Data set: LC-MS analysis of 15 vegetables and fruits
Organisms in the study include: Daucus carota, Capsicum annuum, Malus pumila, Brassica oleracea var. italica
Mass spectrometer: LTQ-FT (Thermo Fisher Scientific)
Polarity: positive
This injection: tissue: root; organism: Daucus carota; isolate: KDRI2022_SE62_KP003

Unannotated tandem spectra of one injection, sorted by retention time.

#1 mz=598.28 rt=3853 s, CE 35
strong (>30%): 437.19 469.26 566.20
medium (5-30%): 366.29 523.32 548.28 580.27
weak (<5%): 269.23 291.23 491.48

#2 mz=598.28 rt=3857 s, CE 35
strong (>30%): 437.19 469.27 566.15
medium (5-30%): 366.22 523.23 548.26 580.19
weak (<5%): 269.07 419.17 491.17

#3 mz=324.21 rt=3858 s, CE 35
strong (>30%): 268.10
weak (<5%): 212.10

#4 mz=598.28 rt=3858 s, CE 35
strong (>30%): 438.22 470.23 567.25
medium (5-30%): 367.18 437.15 469.18 524.21 549.23 566.57 581.17
weak (<5%): 366.18

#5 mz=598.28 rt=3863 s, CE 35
strong (>30%): 437.26 469.20 566.17
medium (5-30%): 366.27 523.30 548.24 580.18
weak (<5%): 269.06 419.24 491.20

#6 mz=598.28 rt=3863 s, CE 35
strong (>30%): 470.26 567.06
medium (5-30%): 437.28 438.26 469.25 492.25 549.20 581.21
weak (<5%): 269.18 366.33 367.21 524.36

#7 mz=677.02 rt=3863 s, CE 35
strong (>30%): 237.09 329.42 331.01 339.30 383.36 397.42 417.45 437.63 449.13 497.07 502.58 529.03 545.46 549.90 556.24 563.44 574.65 619.50 633.98 648.57 658.91 672.82

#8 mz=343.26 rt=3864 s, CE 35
strong (>30%): 325.21
weak (<5%): 307.17

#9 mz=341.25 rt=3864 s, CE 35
strong (>30%): 323.30
weak (<5%): 120.96 135.02 146.96 161.07 247.22 305.21 341.05

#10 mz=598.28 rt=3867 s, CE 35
strong (>30%): 438.22 470.21 567.19
medium (5-30%): 367.16 437.18 469.13 524.33 549.24 566.44 581.27
weak (<5%): 270.07 452.22 492.37

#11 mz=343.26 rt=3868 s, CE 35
strong (>30%): 325.24
weak (<5%): 307.19

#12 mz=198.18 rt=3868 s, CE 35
strong (>30%): 68.90 80.92 82.89 92.90 94.86 96.98 99.86 106.99 114.04 120.90
medium (5-30%): 66.92 71.02 71.91 78.86 85.88 109.02 110.99 124.93 128.04 141.99 163.13 180.08

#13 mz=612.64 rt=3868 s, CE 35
strong (>30%): 338.64 403.37 459.47 527.48 535.02 581.55 593.92 594.75
medium (5-30%): 188.12 189.10 361.38 387.30 410.52 440.13 447.15 458.33 487.23 508.68 531.58 569.55 595.56 602.60

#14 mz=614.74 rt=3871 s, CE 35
strong (>30%): 499.96 582.71 596.37
medium (5-30%): 218.21 257.13 307.57 365.30 367.47 403.65 435.38 437.81 446.35 479.97 496.38 534.08 539.75 551.18 579.19 581.98 598.32 599.47 601.33

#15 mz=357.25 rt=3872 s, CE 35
strong (>30%): 339.21
medium (5-30%): 321.20
weak (<5%): 215.11 245.14 325.27

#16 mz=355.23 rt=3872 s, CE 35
strong (>30%): 337.20
medium (5-30%): 267.07 295.08 313.81
weak (<5%): 163.07 226.91 297.16 319.24 323.17 331.51

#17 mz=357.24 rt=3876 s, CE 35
strong (>30%): 339.31
medium (5-30%): 321.27
weak (<5%): 214.97 245.27 263.12 297.21 325.16

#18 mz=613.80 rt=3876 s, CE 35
strong (>30%): 595.32 596.18
medium (5-30%): 194.16 237.23 289.09 322.31 409.46 432.32 435.23 455.54 466.09 484.29 485.14 493.23 503.69 533.60 553.03 568.11 570.43 577.43 585.52 601.65

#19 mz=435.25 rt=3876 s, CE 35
strong (>30%): 263.17 337.31 417.26
medium (5-30%): 132.00 172.88 182.65 195.97 255.15 293.20 295.37 319.20 331.22 338.73 343.06 354.04 361.19 371.67 377.20 381.11 389.08 394.06 399.15

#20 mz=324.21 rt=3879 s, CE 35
strong (>30%): 268.11
weak (<5%): 212.02

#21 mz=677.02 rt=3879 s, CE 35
strong (>30%): 602.88 603.94 641.15 658.13 659.30
medium (5-30%): 245.99 403.14 410.20 433.54 461.26 467.95 472.39 473.21 488.82 498.51 506.74 523.25 549.01 565.75 571.93 580.22 591.41

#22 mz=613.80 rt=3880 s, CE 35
strong (>30%): 323.26 432.73 446.43 553.20 567.07 595.27 596.47
medium (5-30%): 355.36 367.34 436.30 440.99 451.55 454.24 467.59 495.34 533.32 552.36 554.15 555.15 568.13 578.41 585.72

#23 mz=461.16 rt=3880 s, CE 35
strong (>30%): 323.21
medium (5-30%): 291.08
weak (<5%): 443.08

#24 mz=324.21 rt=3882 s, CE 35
strong (>30%): 268.13
weak (<5%): 212.05

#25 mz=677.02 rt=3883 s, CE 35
strong (>30%): 620.51 642.06 658.74 659.60
medium (5-30%): 200.01 259.20 271.16 381.17 383.26 452.82 490.01 507.21 530.33 538.63 570.14 589.63 614.08 615.35 623.34 631.09 631.88 640.66

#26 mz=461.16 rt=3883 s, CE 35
strong (>30%): 323.12
medium (5-30%): 291.12 443.20
weak (<5%): 311.52 387.08

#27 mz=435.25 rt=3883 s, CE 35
strong (>30%): 337.34 417.21
medium (5-30%): 124.01 154.75 207.07 245.22 287.06 308.24 315.31 332.36 333.42 350.06 351.01 353.18 357.20 358.31 361.40 375.13 389.14 399.11 416.23 417.90

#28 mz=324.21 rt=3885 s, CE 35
strong (>30%): 268.12
weak (<5%): 212.07

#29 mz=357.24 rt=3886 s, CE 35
strong (>30%): 339.23
medium (5-30%): 321.17
weak (<5%): 242.98 245.25

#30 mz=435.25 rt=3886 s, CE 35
strong (>30%): 337.23 417.20
medium (5-30%): 130.81 152.02 173.05 241.05 245.22 263.13 287.24 333.09 349.10 371.20 372.57 375.54 385.43 393.97 399.03 405.51 406.15 416.31 418.15 425.70

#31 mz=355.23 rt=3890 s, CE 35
strong (>30%): 337.16
medium (5-30%): 313.85 319.18 331.66
weak (<5%): 162.91 175.14 212.86 243.18 327.28

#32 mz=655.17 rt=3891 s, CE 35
strong (>30%): 393.29 517.16 637.06
medium (5-30%): 205.05 315.30 347.17 363.33 442.24 475.10 475.82 481.08 488.46 491.09 539.38 546.83 564.00 591.79 605.35 609.33 611.15 625.26 646.61

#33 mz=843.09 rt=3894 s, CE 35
strong (>30%): 316.46 661.96 828.55
medium (5-30%): 382.17 532.93 561.37 706.68 740.27 746.95 773.31 788.39 825.30

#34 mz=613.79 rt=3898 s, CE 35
strong (>30%): 231.28 325.16 418.78 439.45 447.03 453.55 485.03 521.18 526.02 535.47 554.14 555.46 557.03 567.59 578.22 585.25 595.19
medium (5-30%): 298.17 335.87 399.05 423.36 551.41

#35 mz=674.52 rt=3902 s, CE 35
strong (>30%): 643.33 644.39 657.32
medium (5-30%): 316.28 472.22 616.36 638.42 656.37
weak (<5%): 293.04 298.29 318.31 334.08 400.19 493.35 503.89 546.17 554.18 557.63 571.98 645.49

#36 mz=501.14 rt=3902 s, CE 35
strong (>30%): 482.92 484.92
medium (5-30%): 257.16 284.13 295.04 310.10 321.07 325.23 326.46 327.21 341.25 363.23 371.28 413.17 415.05 425.44 438.25 440.58 441.44 459.92 469.22 491.77

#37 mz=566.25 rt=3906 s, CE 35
strong (>30%): 437.20
medium (5-30%): 419.29 491.25 548.31
weak (<5%): 250.01 269.04 334.09 362.11 547.70

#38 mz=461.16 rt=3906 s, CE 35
strong (>30%): 323.15
medium (5-30%): 291.12
weak (<5%): 442.49 443.40

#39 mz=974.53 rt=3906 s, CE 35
strong (>30%): 319.03 802.71 836.14 957.14
medium (5-30%): 351.19 929.99 956.50

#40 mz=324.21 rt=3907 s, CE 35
strong (>30%): 268.15
weak (<5%): 211.99

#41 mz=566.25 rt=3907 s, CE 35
strong (>30%): 437.19 438.16
medium (5-30%): 419.28 491.21 492.35 548.23 549.28
weak (<5%): 269.03 334.11 420.21

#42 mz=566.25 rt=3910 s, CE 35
strong (>30%): 437.17
medium (5-30%): 419.20 491.28 548.22
weak (<5%): 269.09 334.22 362.12

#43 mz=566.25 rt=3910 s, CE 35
strong (>30%): 437.20
medium (5-30%): 419.29 438.20 491.22 492.25 548.28 549.29
weak (<5%): 269.07 334.15 420.30

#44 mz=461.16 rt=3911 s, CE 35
strong (>30%): 323.22
medium (5-30%): 291.09
weak (<5%): 442.65

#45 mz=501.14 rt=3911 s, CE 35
strong (>30%): 144.72 162.89 225.41 269.18 293.20 302.88 320.76 338.89 341.23 440.90 443.05 454.79 457.18 465.13 469.06 474.11 482.54 483.23 492.57
medium (5-30%): 251.45 327.21 371.24

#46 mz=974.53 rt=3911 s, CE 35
strong (>30%): 493.24 627.02 737.35 829.05 841.78 952.99 955.78 957.35
medium (5-30%): 889.01

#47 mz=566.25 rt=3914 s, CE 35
strong (>30%): 437.17
medium (5-30%): 419.27 491.28 548.22
weak (<5%): 269.05 334.22

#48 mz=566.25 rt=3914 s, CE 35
strong (>30%): 437.18
medium (5-30%): 419.26 438.19 491.20 492.25 548.25 549.26
weak (<5%): 250.07 269.15 334.14 420.28

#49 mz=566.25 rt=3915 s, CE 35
strong (>30%): 438.19 439.23
medium (5-30%): 420.41 421.28 437.16 492.25 493.20 549.26 550.26
weak (<5%): 269.03 270.18 293.26 491.44

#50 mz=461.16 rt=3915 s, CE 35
strong (>30%): 323.11
medium (5-30%): 291.16
weak (<5%): 443.12

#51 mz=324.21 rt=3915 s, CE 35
strong (>30%): 268.14
weak (<5%): 212.13

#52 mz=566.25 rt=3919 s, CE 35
strong (>30%): 438.21 439.21
medium (5-30%): 420.34 421.27 437.17 492.29 493.31 549.24 550.29
weak (<5%): 249.93 295.05 335.14 363.32

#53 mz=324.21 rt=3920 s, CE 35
strong (>30%): 268.14
weak (<5%): 212.04 306.11

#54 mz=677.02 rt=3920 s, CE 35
strong (>30%): 643.84 644.56 645.49 646.24 658.45 659.32
medium (5-30%): 261.04 461.15 489.31 539.21 547.30 558.38 580.04 586.26 596.97 599.46 602.28 614.15 616.60 617.34 627.25 655.91

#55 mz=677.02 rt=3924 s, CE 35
strong (>30%): 645.35 658.52
medium (5-30%): 225.01 255.01 378.23 461.17 502.82 503.95 591.28 603.16 609.61 613.86 617.50 640.38 644.31 646.34 647.42 659.32
weak (<5%): 316.54 444.04 483.08 559.65

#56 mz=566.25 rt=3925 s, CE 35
strong (>30%): 421.22 437.35 438.24 439.29
medium (5-30%): 295.18 420.40 492.15 493.32 549.15 550.34
weak (<5%): 260.41 269.14 293.16 294.24 297.19 335.04 336.23 346.29 363.03 363.95 419.39 475.19

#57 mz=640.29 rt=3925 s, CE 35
strong (>30%): 580.38 608.20
medium (5-30%): 229.03 273.27 309.14 333.17 419.18 437.35 451.30 454.10 479.15 502.20 505.32 511.24 548.15 579.71 622.24
weak (<5%): 310.11 316.29 379.45 530.38 562.48

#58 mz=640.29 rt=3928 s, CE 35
strong (>30%): 580.34 608.24
medium (5-30%): 273.01 333.29 419.23 437.29 451.14 454.22 479.09 502.24 511.08 548.28 565.07 579.69 621.80 622.55
weak (<5%): 218.93 309.03 376.35 378.90 505.25 562.34

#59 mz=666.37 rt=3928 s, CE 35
strong (>30%): 325.07 469.44 625.17 648.37
medium (5-30%): 228.24 242.10 276.01 280.79 367.18 389.16 393.49 420.90 452.15 486.78 541.08 576.31 588.29 596.14 603.01 630.92 631.52 649.15

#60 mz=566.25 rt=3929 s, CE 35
strong (>30%): 421.19 438.24 439.19
medium (5-30%): 295.19 437.07 492.25 493.28 549.23 550.23
weak (<5%): 179.13 261.14 274.22 335.46 336.32 491.08

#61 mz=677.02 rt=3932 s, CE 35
strong (>30%): 645.39 658.59 659.40
medium (5-30%): 223.16 337.26 338.79 436.39 457.00 469.38 483.25 495.29 515.10 538.89 550.82 569.42 581.13 603.35 617.77 643.23 644.57 646.28 660.36

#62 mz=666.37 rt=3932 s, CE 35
strong (>30%): 325.23 469.23 528.45 610.60 630.97 648.48
medium (5-30%): 221.01 233.12 307.39 380.24 399.66 412.37 444.29 451.24 487.08 566.83 571.85 592.30 602.05 622.61 634.50 638.67

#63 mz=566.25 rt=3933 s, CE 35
strong (>30%): 421.20 438.27 439.32
medium (5-30%): 437.29 493.23 549.25 550.30
weak (<5%): 261.04 295.16 336.18 492.29
